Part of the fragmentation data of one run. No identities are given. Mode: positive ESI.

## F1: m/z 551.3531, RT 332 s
551.3531 100
184.0446 11
195.0584 10
363.1609 9
307.0936 5
185.0485 2
134.9640 2
419.2268 2
549.3041 1
463.2130 1
320.2403 1
304.9555 1
122.0205 1
104.0649 1
425.1946 1
464.2167 1
251.0221 1
549.2448 1
196.0608 1
279.2100 1
532.3751 1
364.1640 1

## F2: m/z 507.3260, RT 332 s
507.3258 100
195.0618 5
381.1771 3
504.3694 1
505.3893 1
318.2231 1
171.0330 1
463.2025 1
126.9975 1
197.0702 1
505.3149 1
243.0989 1
343.2081 1
224.1034 1
125.0611 1
72.0305 1
505.2384 1
188.0372 1
129.9833 1

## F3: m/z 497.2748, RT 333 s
497.2755 100
441.2073 21
442.2099 9
184.0457 4
195.0602 3
385.1450 3
494.3279 2
495.3335 2
309.1082 2
104.0639 1
478.1771 1
252.0328 1
176.0443 1
218.9982 1
186.9716 1
443.2128 1
166.9779 1
265.2324 1
495.2767 1
444.2328 1
147.0801 1

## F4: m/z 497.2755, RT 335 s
497.2741 100
441.2115 27
195.0598 11
442.2088 8
184.0443 6
385.1450 4
495.3023 2
478.3200 2
163.0093 2
494.3019 2
495.2144 2
134.9658 2
107.0368 2
443.2114 2
307.1527 2
483.1969 2
494.3442 1

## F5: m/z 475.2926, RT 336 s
307.0940 100
251.0263 76
363.1622 64
473.3392 29
364.1644 14
308.0966 11
252.0285 6
419.2319 5
195.0619 4
194.0876 4

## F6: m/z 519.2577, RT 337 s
519.2582 100
517.3680 6
184.0440 5
437.1966 4
195.0616 2
238.1221 1
163.0053 1
503.2295 1
160.9869 1
104.0635 1
320.2452 1
421.2140 1
516.3230 1
307.0928 1
451.2593 1
120.9473 1
251.1181 1

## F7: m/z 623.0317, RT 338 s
623.0327 100
540.0014 80
477.9831 29
558.0134 25
195.0604 15
475.9875 15
415.9645 14
393.9590 14
331.9419 11
455.9835 11
620.4489 11
413.9696 9
541.0086 8
291.9228 6
274.9126 5
559.0133 5
621.3983 4
478.9881 4
619.4412 4
289.9237 4

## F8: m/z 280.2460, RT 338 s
95.0413 100
109.0598 72
81.0213 69
133.0659 32
119.0453 28
93.0245 28
91.0076 27
83.0371 26
107.0434 23
147.0820 22
100.0314 19
105.0280 18
121.0618 18
67.0013 17
69.0185 16
128.0697 16
245.2052 16
111.0393 15
123.0782 14
79.0070 13
161.1012 12
126.0533 12

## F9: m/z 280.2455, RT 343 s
95.0397 100
109.0592 72
105.0286 53
133.0634 50
117.0312 45
263.2210 39
83.0359 38
91.0113 36
119.0457 32
155.0473 30
204.0640 30
123.0784 27
81.0219 26
69.0160 25
245.2164 25
191.0574 24
100.0304 22
129.0310 21

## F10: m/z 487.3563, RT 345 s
487.3549 100
160.0414 11
485.1046 6
195.0592 5
134.9676 3
323.1810 3
318.2284 2
210.0837 2
485.2025 2
254.0642 2
138.0191 2
162.9671 2
302.2282 2

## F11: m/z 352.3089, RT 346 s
307.2469 100
72.0309 38
104.9487 38
90.0449 37
352.3085 37
95.0398 20
308.2488 20
81.0207 17
109.0596 14
186.9673 8
123.0759 7
350.2706 7
93.0244 6
67.0020 6
91.0100 6
163.0055 5
70.0136 5
107.0437 5
105.0285 4

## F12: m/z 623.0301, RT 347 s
623.0316 100
540.0021 85
477.9815 36
558.0132 24
475.9841 17
455.9819 16
393.9607 14
415.9651 13
195.0603 12
541.0082 11
620.4425 10
619.4413 9
413.9696 9
331.9343 7
351.9502 7
478.9780 6
353.9408 6
289.9251 5
621.4546 5
457.9818 5
354.9289 4
125.9521 4

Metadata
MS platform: impact HD
Time: day 4
Material: ground coffee culture extract
Run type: medium control
Extract: 50% methanol in water
Dataset: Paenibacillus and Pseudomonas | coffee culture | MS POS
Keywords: Coffee, Microbial culture
